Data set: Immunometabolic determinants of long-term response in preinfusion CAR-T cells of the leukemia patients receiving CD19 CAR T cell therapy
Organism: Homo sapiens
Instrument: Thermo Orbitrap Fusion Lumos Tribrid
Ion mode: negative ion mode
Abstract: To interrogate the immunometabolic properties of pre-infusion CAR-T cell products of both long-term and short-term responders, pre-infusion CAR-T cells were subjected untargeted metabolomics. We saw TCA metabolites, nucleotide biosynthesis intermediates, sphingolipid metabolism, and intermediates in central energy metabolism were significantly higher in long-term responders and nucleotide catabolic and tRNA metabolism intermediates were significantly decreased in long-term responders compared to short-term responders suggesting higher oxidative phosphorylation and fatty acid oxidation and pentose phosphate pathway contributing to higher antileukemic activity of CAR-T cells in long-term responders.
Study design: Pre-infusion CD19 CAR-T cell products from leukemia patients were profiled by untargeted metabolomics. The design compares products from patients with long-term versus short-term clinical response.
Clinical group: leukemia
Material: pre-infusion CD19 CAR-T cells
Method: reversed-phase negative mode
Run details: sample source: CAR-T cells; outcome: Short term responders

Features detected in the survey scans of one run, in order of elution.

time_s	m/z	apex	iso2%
706	558.9846	9.9e4	-
706	493.0322	9.8e4	-
706	585.0212	9.2e4	-
706	425.0249	8.6e4	-
707	161.0109	2.7e5	-
707	403.0028	2.4e5	-
707	429.0006	2.3e5	-
707	317.0060	2.1e5	-
707	479.0167	2.0e5	-
707	333.0180	1.9e5	-
707	201.0003	1.8e5	-
707	284.9983	1.8e5	-
707	289.0115	1.7e5	-
707	429.0188	1.6e5	-
707	502.9980	1.6e5	-
707	452.9825	1.5e5	-
707	474.9857	1.5e5	-
707	238.9815	1.4e5	-
707	335.0148	1.4e5	-
707	365.0243	1.2e5	-
707	287.0130	1.2e5	-
707	202.9917	1.2e5	-
707	507.0295	1.1e5	-
707	369.0171	9.3e4	-
707	562.9967	9.0e4	-
707	429.0374	8.8e4	-
707	401.0061	3.7e5	-
707	323.0144	3.3e5	-
707	406.9975	3.1e5	-
707	497.0075	2.4e5	-
707	210.9861	2.1e5	-
707	515.0164	2.1e5	-
707	465.0008	2.0e5	-
707	233.0048	2.0e5	-
707	353.0054	1.9e5	-
707	469.0131	1.9e5	-
707	387.0271	1.8e5	-
707	368.9818	1.8e5	-
707	469.0311	1.6e5	-
707	427.0219	1.5e5	-
707	295.0012	1.5e5	-
707	538.9982	1.5e5	-
707	212.9974	1.5e5	-
707	567.0106	1.5e5	-
707	380.9825	1.3e5	-
707	439.0214	1.3e5	-
707	370.9799	1.1e5	-
707	397.0308	1.1e5	-
707	481.0310	8.9e4	-
707	585.0011	8.4e4	-
707	556.9878	8.1e4	-
708	351.0092	3.6e5	-
708	417.0007	3.3e5	-
708	410.1629	3.2e5	-
708	118.0049	2.5e5	-
708	463.0039	2.5e5	-
708	513.0200	2.4e5	-
708	499.0046	2.4e5	-
708	424.9888	2.4e5	-
708	459.0109	2.3e5	-
708	503.0166	2.3e5	-
708	437.0070	2.2e5	-
708	437.0244	2.1e5	-
708	214.9940	2.1e5	-
708	273.0174	2.1e5	-
708	480.9942	2.1e5	-
708	415.0220	2.0e5	-
708	223.0001	2.0e5	-
708	355.0207	2.0e5	-
708	349.0130	2.0e5	-
708	482.9917	2.0e5	-
708	412.9888	2.0e5	-
708	493.0139	1.9e5	-
708	250.9790	1.9e5	-
708	422.9918	1.8e5	-
708	346.9968	1.8e5	-
708	448.9884	1.8e5	-
708	549.0018	1.8e5	-
708	272.9979	1.7e5	-
708	457.0134	1.7e5	-
708	447.0284	1.6e5	-
708	485.0263	1.5e5	-
708	260.9979	1.5e5	-
708	529.0139	1.4e5	-
708	489.0201	1.3e5	-
708	258.9817	1.3e5	-
708	132.9910	1.3e5	-
708	320.9823	1.1e5	-
708	500.9830	1.1e5	-
708	635.0184	9.8e4	-
708	202.1157	3.9e5	-
708	358.9963	3.9e5	-
708	300.9925	3.9e5	-
708	201.3521	3.5e5	-
708	332.9992	3.5e5	-
708	451.0035	3.4e5	-
708	418.9975	3.4e5	-
708	231.9437	3.4e5	-
708	336.9936	3.4e5	-
708	278.9739	3.3e5	-
708	339.0086	3.2e5	-
708	298.9961	3.1e5	-
708	382.9971	3.1e5	-
708	449.0073	3.0e5	-
708	348.9935	2.9e5	-
708	260.9830	2.9e5	-
708	236.9799	2.9e5	-
708	316.9874	2.8e5	-
708	328.9873	2.8e5	-
708	304.9873	2.8e5	-
708	274.9960	2.8e5	-
708	411.0101	2.8e5	-
708	294.9842	2.7e5	-
708	201.9075	2.7e5	-
708	283.0016	2.6e5	-
708	208.9839	2.6e5	-
708	523.0041	2.5e5	-
708	489.0012	2.5e5	-
708	343.0023	2.5e5	-
708	442.9977	2.5e5	-
708	396.9945	2.5e5	-
708	365.0059	2.5e5	-
708	463.0229	2.4e5	-
708	394.9975	2.4e5	-
708	487.0046	2.4e5	-
708	342.9850	2.4e5	-
708	331.0025	2.4e5	-
708	377.0058	2.4e5	-
708	475.0040	2.4e5	-
708	519.0107	2.4e5	-
708	360.9937	2.3e5	-
708	458.9914	2.3e5	-
708	366.9846	2.3e5	-
708	547.0235	2.2e5	-
708	533.0076	2.2e5	-
708	234.9841	2.2e5	-
708	425.0066	2.1e5	-
708	378.9846	2.1e5	-
708	495.0103	2.1e5	-
708	400.9883	2.1e5	-
708	322.9954	2.1e5	-
708	266.9895	2.0e5	-
708	385.0120	2.0e5	-
708	426.9851	2.0e5	-
708	467.0157	2.0e5	-
708	541.0144	2.0e5	-
708	402.9854	2.0e5	-
708	312.9924	2.0e5	-
708	477.0011	1.9e5	-
708	484.9891	1.9e5	-
708	395.0152	1.9e5	-
708	492.9946	1.9e5	-
708	375.0086	1.9e5	-
708	414.9857	1.9e5	-
708	364.9882	1.9e5	-
708	517.0136	1.9e5	-
708	453.0194	1.8e5	-
708	495.0296	1.8e5	-
708	329.0059	1.8e5	-
708	254.9878	1.8e5	-
708	443.0162	1.7e5	-
708	390.9858	1.7e5	-
708	257.0057	1.7e5	-
708	591.0113	1.7e5	-
708	269.0043	1.6e5	-
708	494.9924	1.6e5	-
708	272.9812	1.6e5	-
708	525.0016	1.6e5	-
708	520.9876	1.6e5	-
708	403.0217	1.6e5	-
708	210.9994	1.6e5	-
708	477.0193	1.5e5	-
708	361.0120	1.5e5	-
708	196.9862	1.5e5	-
708	419.0337	1.4e5	-
708	413.0251	1.4e5	-
708	231.0057	1.4e5	-
708	441.0194	1.4e5	-
708	451.0215	1.3e5	-
708	450.9857	1.3e5	-
708	345.0169	1.3e5	-
708	462.9861	1.3e5	-
708	372.9760	1.2e5	-
708	332.9831	1.2e5	-
708	353.0246	1.2e5	-
708	379.0216	1.2e5	-
708	467.0344	1.2e5	-
708	337.0113	1.1e5	-
708	146.0000	1.1e5	-
708	357.0174	1.1e5	-
708	509.0259	1.1e5	-
708	377.0245	1.1e5	-
708	579.0305	1.1e5	-
708	587.0384	1.1e5	-
708	359.0154	9.4e4	-
708	517.0331	8.9e4	-
708	536.9819	8.8e4	-
709	291.0079	3.8e5	-
709	373.0116	3.8e5	-
709	439.0037	3.1e5	-
709	334.9969	3.0e5	-
709	376.9878	2.9e5	-
709	415.0035	2.9e5	-
709	246.9839	2.8e5	-
709	447.0098	2.6e5	-
709	320.9992	2.6e5	-
709	468.9943	2.5e5	-
709	401.8995	2.5e5	-
709	445.0130	2.4e5	-
709	240.9910	2.3e5	-
709	405.0005	2.2e5	-
709	286.9963	2.2e5	-
709	310.9963	2.1e5	-
709	553.0149	1.9e5	-
709	316.9216	1.9e5	-
709	292.9877	1.8e5	-
709	280.9857	1.8e5	-
709	388.9878	1.8e5	-
709	281.0042	1.8e5	-
709	286.9768	1.7e5	-
709	543.0110	1.7e5	-
709	222.9843	1.6e5	-
709	464.9829	1.5e5	-
709	475.0231	1.5e5	-
709	238.9952	1.5e5	-
709	407.0155	1.5e5	-
709	438.9855	1.5e5	-
709	545.0268	1.4e5	-
709	303.0083	1.4e5	-
709	595.0245	1.4e5	-
709	392.9831	1.3e5	-
709	199.0238	1.3e5	-
709	557.0274	1.3e5	-
709	252.9752	1.2e5	-
709	206.9878	1.2e5	-
709	174.9996	1.2e5	-
709	212.9810	1.1e5	-
709	149.9949	1.1e5	-
709	418.9804	9.7e4	-
709	164.9969	9.4e4	-
710	142.9929	2.7e5	-
710	370.9966	2.5e5	-
710	161.9140	2.4e5	-
710	154.9929	2.3e5	-
710	186.9830	2.3e5	-
710	563.0173	2.2e5	-
710	224.9962	2.0e5	-
710	516.9955	1.9e5	-
710	417.0184	1.9e5	-
710	559.0048	1.8e5	-
710	597.0208	1.8e5	-
710	526.9984	1.8e5	-
710	491.0170	1.7e5	-
710	185.9117	1.6e5	-
710	387.0088	1.6e5	-
710	245.0031	1.6e5	-
710	593.0079	1.5e5	-
710	289.0115	1.5e5	-
710	537.0009	1.5e5	-
710	506.9913	1.4e5	-
710	313.0112	1.3e5	-
710	486.8779	1.3e5	-
710	637.0140	1.1e5	-
710	571.0248	1.1e5	-
710	356.9998	3.5e5	-
710	374.9910	3.3e5	-
710	372.9943	2.2e5	-
710	404.9822	2.2e5	-
710	505.0132	2.1e5	-
710	454.9977	2.0e5	-
710	288.9927	1.9e5	-
710	521.0077	1.8e5	-
710	529.0323	1.7e5	-
710	158.9879	1.7e5	-
710	362.9912	1.7e5	-
710	573.0008	1.6e5	-
710	394.9791	1.6e5	-
710	545.0073	1.6e5	-
710	511.0230	1.3e5	-
710	116.9960	1.2e5	-
710	498.9851	1.1e5	-
710	466.9794	9.8e4	-
711	350.9904	3.8e5	-
711	481.0138	3.7e5	-
711	408.9938	3.6e5	-
711	386.9911	3.4e5	-
711	318.9837	3.4e5	-
711	354.9848	3.3e5	-
711	430.9973	3.3e5	-
711	478.9978	3.3e5	-
711	209.0037	3.2e5	-
711	433.0128	3.2e5	-
711	398.9910	3.2e5	-
711	420.9945	3.2e5	-
711	466.9978	3.1e5	-
711	434.9917	3.1e5	-
711	455.0157	3.1e5	-
711	399.0097	3.0e5	-
711	473.0066	3.0e5	-
711	204.9883	2.8e5	-
711	531.0109	2.7e5	-
711	380.9996	2.7e5	-
711	501.0009	2.6e5	-
711	436.9884	2.6e5	-
711	236.9963	2.6e5	-
711	431.0164	2.5e5	-
711	338.9904	2.5e5	-
711	352.9885	2.5e5	-
711	344.9818	2.4e5	-
711	444.9949	2.4e5	-
711	186.9994	2.3e5	-
711	118.9928	2.3e5	-
711	393.0003	2.3e5	-
711	168.9899	2.3e5	-
711	278.9894	2.2e5	-
711	565.0136	2.2e5	-
711	302.9897	2.1e5	-
711	190.9941	2.1e5	-
711	453.0007	2.1e5	-
711	334.9781	2.1e5	-
711	410.9913	2.1e5	-
711	305.0037	2.0e5	-
711	527.0171	2.0e5	-
711	197.0042	2.0e5	-
711	356.9816	1.9e5	-
711	416.9822	1.9e5	-
711	301.0113	1.9e5	-
711	486.9852	1.9e5	-
711	428.9822	1.9e5	-
711	340.9866	1.9e5	-
711	306.9844	1.9e5	-
711	507.0105	1.8e5	-
711	547.0045	1.8e5	-
711	312.1725	1.8e5	-
711	256.9866	1.8e5	-
711	535.0046	1.8e5	-
711	321.0180	1.8e5	-
711	550.9980	1.7e5	-
711	514.9980	1.7e5	-
711	262.9785	1.7e5	-
711	470.9915	1.7e5	-
711	322.9787	1.7e5	-
711	508.9885	1.7e5	-
711	530.9918	1.7e5	-
711	419.0159	1.7e5	-
711	248.9969	1.7e5	-
711	518.9916	1.6e5	-
711	290.9889	1.6e5	-
711	504.9948	1.6e5	-
711	476.9825	1.6e5	-
711	566.9908	1.6e5	-
711	327.0079	1.6e5	-
711	587.0171	1.5e5	-
711	472.9884	1.5e5	-
711	542.9914	1.5e5	-
711	440.9825	1.5e5	-
711	540.9950	1.5e5	-
711	577.0336	1.4e5	-
711	532.9881	1.4e5	-
711	645.0218	1.4e5	-
711	499.0228	1.3e5	-
711	651.0277	1.3e5	-
711	471.0283	1.3e5	-
711	523.0232	1.3e5	-
711	554.9907	1.3e5	-
711	430.9808	1.2e5	-
711	543.0306	1.2e5	-
711	185.0034	1.2e5	-
711	406.9800	1.2e5	-
711	510.9847	1.1e5	-
711	360.9769	1.1e5	-
711	330.9842	1.1e5	-
711	562.9966	1.1e5	-
711	277.0093	1.1e5	-
711	601.0341	1.1e5	-
711	432.9947	2.4e5	-
711	346.9783	1.6e5	-
711	609.0018	1.0e5	-
712	296.9811	2.2e5	-
712	230.9871	2.2e5	-
712	552.9941	1.2e5	-
713	162.9991	2.6e5	-
713	242.9871	2.3e5	-
713	490.9978	2.3e5	-
713	511.0044	2.2e5	-
713	446.9918	2.1e5	-
713	627.0313	2.0e5	-
713	557.0075	1.8e5	-
713	460.9890	1.8e5	-
713	509.0075	1.8e5	-
713	497.0258	1.7e5	-
713	381.0191	1.7e5	-
713	496.9888	1.7e5	-
713	581.0081	1.5e5	-
713	535.0237	1.5e5	-
713	579.0108	1.4e5	-
713	737.0301	1.4e5	-
713	561.0011	1.4e5	-
713	525.0201	1.4e5	-
713	238.9950	1.3e5	-
